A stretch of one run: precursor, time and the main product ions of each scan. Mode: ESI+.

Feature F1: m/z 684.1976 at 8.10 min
|mass|RelativeIntensity (%)|
|-----|-----|
|73.047|1|
|147.064|1|
|207.028|3|
|221.085|4|
|266.999|1|
|281.053|5|
|295.101|2|
|324.991|1|
|341.018|13|
|355.072|9|
|400.976|1|
|400.995|1|
|403.297|1|
|429.092|21|
|445.126|1|
|667.452|2|
|684.201|100|

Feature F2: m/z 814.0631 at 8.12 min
|mass|RelativeIntensity (%)|
|-----|-----|
|125.000|3|
|184.074|89|
|284.295|4|
|285.299|2|
|615.626|3|
|632.634|12|
|633.637|70|
|650.644|18|
|651.647|100|
|795.680|9|
|811.092|3|

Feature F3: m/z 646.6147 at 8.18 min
|mass|RelativeIntensity (%)|
|-----|-----|
|262.253|17|
|264.268|17|
|269.226|3|
|280.266|4|
|282.272|5|
|287.236|7|
|341.306|2|
|342.307|5|
|363.282|3|
|598.595|6|
|610.588|10|
|611.536|9|
|628.598|100|
|629.554|13|
|646.617|48|

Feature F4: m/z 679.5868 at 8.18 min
|mass|RelativeIntensity (%)|
|-----|-----|
|59.064|3|
|245.218|3|
|262.227|4|
|263.237|7|
|379.284|8|
|380.285|10|
|381.300|39|
|382.304|45|
|384.314|3|
|405.295|5|
|406.308|10|
|407.320|44|
|408.320|65|
|409.329|3|
|410.326|2|
|410.342|4|
|573.474|11|
|573.517|3|
|574.491|100|
|602.513|9|
|602.541|3|
|661.649|3|
|662.542|20|

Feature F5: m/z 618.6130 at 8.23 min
|mass|RelativeIntensity (%)|
|-----|-----|
|57.070|1|
|149.129|1|
|252.270|11|
|264.271|17|
|282.284|4|
|600.576|1|
|600.597|2|
|616.640|1|
|618.611|100|

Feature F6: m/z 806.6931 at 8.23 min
|mass|RelativeIntensity (%)|
|-----|-----|
|143.161|13|
|184.075|100|
|185.074|23|
|262.243|12|
|262.256|47|
|264.268|40|
|276.269|51|
|290.282|11|
|415.314|19|
|417.329|24|
|519.442|15|
|543.448|11|
|545.457|12|
|573.479|17|
|573.512|20|
|575.500|30|
|589.478|21|
|614.637|16|
|626.613|40|
|626.638|32|
|628.638|11|
|644.643|16|
|644.693|16|
|665.556|14|
|748.610|14|
|748.632|23|
|771.649|24|
|788.628|15|

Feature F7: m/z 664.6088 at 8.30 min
|mass|RelativeIntensity (%)|
|-----|-----|
|271.241|7|
|289.254|18|
|341.305|78|
|363.288|62|
|440.207|3|
|495.267|4|
|496.269|7|
|551.316|2|
|552.327|7|
|608.397|10|
|629.548|100|
|646.647|13|
|647.560|64|

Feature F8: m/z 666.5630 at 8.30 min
|mass|RelativeIntensity (%)|
|-----|-----|
|252.269|3|
|263.238|2|
|264.268|9|
|282.282|2|
|341.304|3|
|342.308|3|
|343.308|2|
|363.287|2|
|364.297|3|
|367.286|1|
|369.302|15|
|379.281|1|
|381.308|1|
|393.303|10|
|395.315|3|
|407.315|6|
|421.333|7|
|547.474|9|
|561.489|7|
|575.502|9|
|618.609|2|
|630.621|9|
|631.534|1|
|631.559|6|
|648.564|1|
|648.625|47|
|649.571|5|
|666.566|100|

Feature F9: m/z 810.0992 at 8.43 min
|mass|RelativeIntensity (%)|
|-----|-----|
|184.070|12|
|264.269|15|
|307.300|11|
|339.294|9|
|390.272|6|
|392.296|55|
|395.351|6|
|418.335|22|
|419.354|100|
|421.362|19|
|493.406|14|
|494.433|7|
|520.434|9|
|542.376|8|
|546.460|8|
|548.482|11|
|612.585|6|
|627.525|21|
|630.595|10|
|630.619|16|
|630.639|11|
|648.609|15|
|669.584|9|
|669.615|48|
|774.673|23|
|792.661|42|
|792.694|22|
|794.679|13|

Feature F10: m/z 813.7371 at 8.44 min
|mass|RelativeIntensity (%)|
|-----|-----|
|184.073|11|
|264.268|13|
|265.271|9|
|603.624|2|
|614.623|3|
|615.626|14|
|617.640|2|
|632.632|9|
|633.635|45|
|651.648|7|
|795.687|100|

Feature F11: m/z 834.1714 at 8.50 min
|mass|RelativeIntensity (%)|
|-----|-----|
|184.073|18|
|185.077|6|
|186.077|5|
|519.440|5|
|534.422|3|
|545.473|2|
|573.489|5|
|574.489|3|
|634.654|4|
|635.645|7|
|636.581|3|
|636.661|7|
|653.652|4|
|654.672|22|
|692.656|4|
|775.642|3|
|776.683|4|
|778.606|4|
|790.581|3|
|798.662|5|
|799.674|9|
|804.645|4|
|815.683|4|
|816.721|30|
|817.693|7|
|823.716|2|
|830.678|4|
|834.177|100|

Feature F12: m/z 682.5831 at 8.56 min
|mass|RelativeIntensity (%)|
|-----|-----|
|263.236|1|
|264.240|1|
|381.300|1|
|382.300|1|
|383.314|8|
|384.319|15|
|385.322|10|
|407.316|8|
|408.318|21|
|409.323|16|
|410.334|1|
|411.340|1|
|575.496|2|
|576.505|8|
|577.508|33|
|665.459|3|
|665.557|1|
|682.587|100|

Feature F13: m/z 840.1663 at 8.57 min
|mass|RelativeIntensity (%)|
|-----|-----|
|146.983|6|
|184.073|19|
|262.252|5|
|263.259|4|
|634.672|6|
|635.610|4|
|656.631|91|
|657.569|5|
|659.639|14|
|659.668|15|
|660.660|48|
|678.643|15|
|678.673|72|
|678.717|11|
|780.617|100|
|780.651|26|
|781.549|6|
|781.614|27|
|816.659|5|
|818.651|19|
|818.678|7|
|821.704|54|
|821.740|11|
|822.745|7|
|835.631|4|
|835.652|17|
|835.690|5|
|838.051|4|

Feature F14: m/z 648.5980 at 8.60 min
|mass|RelativeIntensity (%)|
|-----|-----|
|203.180|2|
|250.255|2|
|262.253|28|
|264.268|10|
|265.274|4|
|269.227|3|
|280.267|6|
|287.236|7|
|361.276|6|
|363.297|2|
|612.604|8|
|613.558|16|
|630.618|100|
|631.566|31|

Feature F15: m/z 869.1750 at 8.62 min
|mass|RelativeIntensity (%)|
|-----|-----|
|146.981|7|
|184.073|86|
|504.339|3|
|661.609|4|
|662.619|6|
|663.625|11|
|683.590|8|
|684.596|13|
|685.599|30|
|709.611|6|
|710.617|7|
|807.582|7|
|808.593|12|
|809.591|47|
|833.597|4|
|834.619|5|
|844.675|89|
|845.681|74|
|846.683|4|
|850.708|5|
|866.660|100|
|867.664|91|
|869.174|69|

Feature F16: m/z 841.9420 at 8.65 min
|mass|RelativeIntensity (%)|
|-----|-----|
|184.073|100|
|660.665|5|
|661.665|32|
|678.674|8|
|679.677|58|
|700.619|3|
|782.593|10|
|823.714|12|
|837.681|6|
|838.671|5|
|839.684|3|

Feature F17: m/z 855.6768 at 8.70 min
|mass|RelativeIntensity (%)|
|-----|-----|
|184.072|11|
|683.593|5|
|713.652|1|
|714.644|23|
|807.584|7|
|838.703|1|
|844.672|69|
|845.684|3|
|855.672|100|

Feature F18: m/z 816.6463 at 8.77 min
|mass|RelativeIntensity (%)|
|-----|-----|
|184.073|36|
|185.076|4|
|675.628|100|

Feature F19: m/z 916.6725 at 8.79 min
|mass|RelativeIntensity (%)|
|-----|-----|
|184.074|1|
|733.606|8|
|857.594|11|
|858.690|10|
|916.676|100|

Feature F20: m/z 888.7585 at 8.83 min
|mass|RelativeIntensity (%)|
|-----|-----|
|337.273|3|
|339.289|3|
|571.464|3|
|573.487|20|
|574.495|1|
|575.497|5|
|589.482|8|
|591.495|9|
|593.514|2|
|599.500|14|
|600.497|2|
|601.515|12|
|615.493|2|
|617.507|7|
|703.658|3|
|830.667|7|
|835.707|2|
|853.725|69|
|871.738|24|
|888.755|100|

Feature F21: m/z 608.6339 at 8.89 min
|mass|RelativeIntensity (%)|
|-----|-----|
|184.073|1|
|268.297|18|
|286.312|2|
|296.335|1|
|339.297|1|
|340.360|6|
|590.590|1|
|590.619|21|
|591.614|1|
|606.670|1|
|608.632|100|

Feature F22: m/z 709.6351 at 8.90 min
|mass|RelativeIntensity (%)|
|-----|-----|
|263.235|2|
|265.251|3|
|266.256|2|
|409.332|76|
|410.334|100|
|411.347|20|
|412.351|24|
|435.346|25|
|436.350|39|
|437.362|9|
|438.365|16|
|548.480|2|
|575.503|15|
|576.507|76|
|603.532|14|
|604.538|80|
|692.588|8|

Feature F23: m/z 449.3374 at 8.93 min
|mass|RelativeIntensity (%)|
|-----|-----|
|59.064|44|
|231.988|4|
|321.202|8|
|321.218|5|
|322.234|3|
|336.176|2|
|394.307|2|
|449.339|100|

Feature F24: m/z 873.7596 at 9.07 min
|mass|RelativeIntensity (%)|
|-----|-----|
|125.000|7|
|184.073|100|
|185.076|38|
|609.468|6|
|870.928|30|

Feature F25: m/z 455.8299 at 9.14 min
|mass|RelativeIntensity (%)|
|-----|-----|
|86.095|2|
|163.015|3|
|321.210|100|
|339.215|2|
|407.319|19|
|455.831|51|

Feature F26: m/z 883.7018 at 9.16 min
|mass|RelativeIntensity (%)|
|-----|-----|
|184.073|8|
|711.626|6|
|835.618|10|
|872.709|100|
|873.713|3|
|883.698|39|

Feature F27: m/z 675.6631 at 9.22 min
|mass|RelativeIntensity (%)|
|-----|-----|
|360.352|20|
|640.628|100|
|658.638|3|
|675.665|11|

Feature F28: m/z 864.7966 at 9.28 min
|mass|RelativeIntensity (%)|
|-----|-----|
|261.221|4|
|313.272|4|
|545.448|2|
|547.469|20|
|549.485|23|
|550.492|4|
|551.497|18|
|563.459|3|
|564.473|4|
|565.481|40|
|566.483|3|
|567.490|4|
|573.485|71|
|575.501|73|
|576.508|4|
|577.518|100|
|589.483|2|
|590.482|10|
|591.496|88|
|592.498|5|
|593.506|7|
|603.532|16|
|605.538|2|
|619.524|3|
|811.713|8|
|829.726|89|
|847.733|34|

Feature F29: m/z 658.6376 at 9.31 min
|mass|RelativeIntensity (%)|
|-----|-----|
|360.352|15|
|640.627|100|
|658.642|33|

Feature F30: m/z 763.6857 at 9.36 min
|mass|RelativeIntensity (%)|
|-----|-----|
|184.073|4|
|463.375|22|
|464.380|36|
|465.392|53|
|466.397|71|
|467.409|14|
|468.408|27|
|489.391|49|
|490.396|78|
|491.410|19|
|492.415|36|
|494.430|5|
|517.427|8|
|518.423|17|
|520.444|8|
|546.459|12|
|547.472|12|
|548.474|32|
|550.491|4|
|573.488|16|
|574.491|55|
|575.501|30|
|576.504|100|
|601.518|9|
|602.522|35|
|630.554|13|
|728.623|6|
|746.636|36|

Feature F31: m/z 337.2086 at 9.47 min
|mass|RelativeIntensity (%)|
|-----|-----|
|59.063|100|
|279.096|10|

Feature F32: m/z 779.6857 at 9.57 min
|mass|RelativeIntensity (%)|
|-----|-----|
|59.063|5|
|221.047|2|
|222.050|1|
|462.305|2|
|473.327|1|
|474.324|3|
|477.386|2|
|480.410|1|
|493.433|1|
|505.419|2|
|506.417|2|
|508.435|1|
|551.504|2|
|552.501|3|
|576.505|3|
|577.494|1|
|577.519|3|
|578.510|2|
|590.518|1|
|605.528|1|
|726.596|1|
|744.626|13|
|762.607|1|
|762.641|2|
|762.668|1|
|769.603|2|
|777.206|1|
|779.679|100|

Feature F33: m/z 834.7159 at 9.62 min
|mass|RelativeIntensity (%)|
|-----|-----|
|88.113|4|
|549.487|3|
|561.449|3|
|575.503|71|
|577.517|29|
|603.534|27|
|817.683|3|
|834.714|100|

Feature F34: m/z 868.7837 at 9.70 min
|mass|RelativeIntensity (%)|
|-----|-----|
|184.073|3|
|261.221|5|
|337.273|5|
|545.456|5|
|546.457|11|
|547.465|14|
|548.473|11|
|549.479|14|
|569.455|14|
|570.457|23|
|571.469|94|
|572.475|6|
|573.487|76|
|575.498|4|
|577.516|5|
|579.528|9|
|595.517|4|
|596.477|4|
|597.488|77|
|599.503|42|
|600.505|46|
|601.509|58|
|602.523|4|
|603.523|5|
|623.497|4|
|833.694|15|
|851.711|100|
|865.961|6|

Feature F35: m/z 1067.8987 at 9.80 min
|mass|RelativeIntensity (%)|
|-----|-----|
|265.261|3|
|427.305|10|
|428.308|7|
|603.592|5|
|604.595|6|
|605.595|4|
|621.597|4|
|622.609|7|
|623.614|9|
|640.622|15|
|641.627|21|
|1049.906|100|

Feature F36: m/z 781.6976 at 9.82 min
|mass|RelativeIntensity (%)|
|-----|-----|
|59.062|3|
|264.267|1|
|389.304|3|
|390.304|4|
|481.405|1|
|481.443|2|
|482.440|4|
|499.429|1|
|507.439|4|
|508.432|1|
|508.450|1|
|521.460|3|
|527.479|2|
|536.446|3|
|564.507|2|
|578.480|3|
|578.538|2|
|579.507|3|
|579.528|3|
|592.521|1|
|598.534|2|
|601.580|2|
|640.579|5|
|722.519|2|
|722.560|2|
|779.190|1|
|779.252|1|
|781.695|100|

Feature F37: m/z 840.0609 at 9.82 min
|mass|RelativeIntensity (%)|
|-----|-----|
|88.113|11|
|89.114|6|
|184.073|18|
|240.237|2|
|269.225|3|
|291.203|3|
|325.284|3|
|495.425|7|
|538.477|3|
|539.447|4|
|550.500|3|
|551.495|10|
|551.517|5|
|552.497|8|
|565.494|4|
|566.478|8|
|573.502|3|
|577.529|4|
|578.523|64|
|579.525|82|
|580.527|100|
|608.564|7|
|780.611|16|
|822.677|5|
|822.728|13|

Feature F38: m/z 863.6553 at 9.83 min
|mass|RelativeIntensity (%)|
|-----|-----|
|88.113|17|
|89.117|2|
|563.464|3|
|564.469|4|
|575.507|7|
|576.506|14|
|603.535|45|
|604.539|100|
|846.720|4|
|863.658|49|

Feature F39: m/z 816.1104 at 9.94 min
|mass|RelativeIntensity (%)|
|-----|-----|
|124.999|3|
|184.073|100|
|185.076|3|
|519.438|4|
|521.451|4|
|549.483|5|
|575.520|6|
|577.517|2|
|653.666|3|
|675.629|2|
|797.679|3|
|813.067|3|

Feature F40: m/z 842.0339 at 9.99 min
|mass|RelativeIntensity (%)|
|-----|-----|
|124.998|3|
|184.075|100|
|543.456|3|
|545.431|16|
|551.499|6|
|573.476|19|
|574.488|13|
|575.477|13|
|575.499|16|
|823.700|25|
|823.743|8|
|825.707|4|
|827.728|12|
|836.216|4|

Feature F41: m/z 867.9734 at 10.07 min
|mass|RelativeIntensity (%)|
|-----|-----|
|88.114|100|
|89.117|50|
|116.141|11|
|184.071|33|
|261.215|17|
|521.451|14|
|523.464|72|
|552.499|29|
|573.482|22|
|575.512|15|
|576.499|35|
|578.513|47|
|579.538|72|
|580.512|29|
|594.518|15|
|597.475|39|
|600.483|20|
|607.562|34|
|608.564|68|
|612.869|20|
|623.512|10|
|682.589|43|
|683.615|43|
|808.578|12|
|850.722|35|
|850.766|51|

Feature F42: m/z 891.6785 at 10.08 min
|mass|RelativeIntensity (%)|
|-----|-----|
|88.113|22|
|89.116|3|
|522.459|1|
|576.507|2|
|578.522|2|
|591.478|1|
|603.528|3|
|604.539|7|
|604.573|1|
|632.573|2|
|875.696|1|
|888.843|1|
|891.686|100|

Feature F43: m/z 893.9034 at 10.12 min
|mass|RelativeIntensity (%)|
|-----|-----|
|88.113|100|
|89.114|27|
|548.480|5|
|549.475|9|
|549.496|13|
|575.520|8|
|576.485|5|
|576.507|8|
|577.519|18|
|578.520|18|
|579.521|6|
|580.538|9|
|598.489|6|
|604.542|11|
|606.549|13|
|620.512|8|
|825.659|7|
|828.633|9|
|828.670|13|
|835.634|10|
|846.702|5|
|875.734|7|
|876.724|9|
|876.760|12|
|876.786|18|
|877.755|6|
|890.851|7|
|890.909|8|

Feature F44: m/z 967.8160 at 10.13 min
|mass|RelativeIntensity (%)|
|-----|-----|
|88.075|4|
|88.113|100|
|89.117|9|
|184.077|5|
|578.508|5|
|670.527|4|
|964.771|5|

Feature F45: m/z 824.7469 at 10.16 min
|mass|RelativeIntensity (%)|
|-----|-----|
|265.250|1|
|521.447|1|
|522.461|3|
|523.450|1|
|523.470|1|
|524.472|5|
|525.473|8|
|526.473|5|
|527.481|2|
|527.503|1|
|548.470|4|
|549.478|10|
|550.485|13|
|551.487|13|
|552.499|5|
|553.501|5|
|576.488|1|
|576.518|1|
|577.511|5|
|578.515|8|
|578.546|1|
|579.516|8|
|580.532|1|
|581.522|1|
|606.548|1|
|626.609|2|
|807.724|1|
|824.748|100|

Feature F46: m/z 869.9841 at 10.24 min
|mass|RelativeIntensity (%)|
|-----|-----|
|184.073|91|
|523.487|4|
|524.461|28|
|547.484|4|
|549.485|34|
|571.476|4|
|574.488|8|
|575.494|4|
|575.508|12|
|576.499|20|
|597.468|12|
|597.488|24|
|597.522|8|
|598.500|20|
|599.504|100|
|601.508|12|
|603.552|12|
|684.574|4|
|851.774|9|
|852.734|9|
|853.735|24|

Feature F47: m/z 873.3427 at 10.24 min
|mass|RelativeIntensity (%)|
|-----|-----|
|261.222|5|
|263.238|5|
|313.275|3|
|337.273|2|
|573.487|50|
|574.492|23|
|575.501|100|
|576.506|43|
|577.517|34|
|578.522|17|
|599.502|85|
|600.507|39|
|601.518|28|
|602.522|15|
|603.533|2|
|837.728|4|
|838.737|5|
|855.743|29|
|856.746|33|
|870.980|2|

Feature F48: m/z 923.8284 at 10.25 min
|mass|RelativeIntensity (%)|
|-----|-----|
|203.179|3|
|269.227|4|
|287.238|5|
|311.237|7|
|312.240|4|
|313.261|9|
|314.264|4|
|337.273|4|
|339.290|8|
|575.503|41|
|576.507|63|
|577.518|66|
|578.522|100|
|601.518|37|
|602.523|67|
|603.534|12|
|604.536|24|
|622.492|4|
|623.503|24|
|624.507|49|
|625.517|13|
|626.523|27|
|649.518|20|
|650.523|44|
|652.536|5|
|888.748|6|
|906.761|75|
|920.836|6|

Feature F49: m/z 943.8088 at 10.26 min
|mass|RelativeIntensity (%)|
|-----|-----|
|88.113|100|
|89.116|10|
|926.776|2|

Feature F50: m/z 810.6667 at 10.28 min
|mass|RelativeIntensity (%)|
|-----|-----|
|184.073|16|
|207.995|2|
|252.267|2|
|264.269|32|
|282.285|2|
|510.463|2|
|523.472|5|
|536.472|8|
|537.480|29|
|538.489|3|
|550.495|3|
|551.493|16|
|552.503|13|
|553.508|12|
|565.516|10|
|600.606|2|
|605.560|3|
|612.597|5|
|612.616|8|
|618.610|3|
|627.527|10|
|630.617|64|
|632.649|2|
|648.626|18|
|751.509|3|
|751.553|2|
|792.671|100|
|807.992|3|

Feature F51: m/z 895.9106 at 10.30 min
|mass|RelativeIntensity (%)|
|-----|-----|
|88.113|90|
|89.116|31|
|184.073|45|
|549.484|32|
|550.489|53|
|551.501|100|
|574.493|43|
|575.515|20|
|576.504|23|
|597.484|21|
|598.482|29|
|622.485|22|
|623.502|68|
|712.632|55|
|836.620|64|
|878.724|70|

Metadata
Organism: Mus musculus
Strain: C57BL/6
Material: sciatic nerve
Time: 16 weeks of age
Treatment: high-fat diet
Project: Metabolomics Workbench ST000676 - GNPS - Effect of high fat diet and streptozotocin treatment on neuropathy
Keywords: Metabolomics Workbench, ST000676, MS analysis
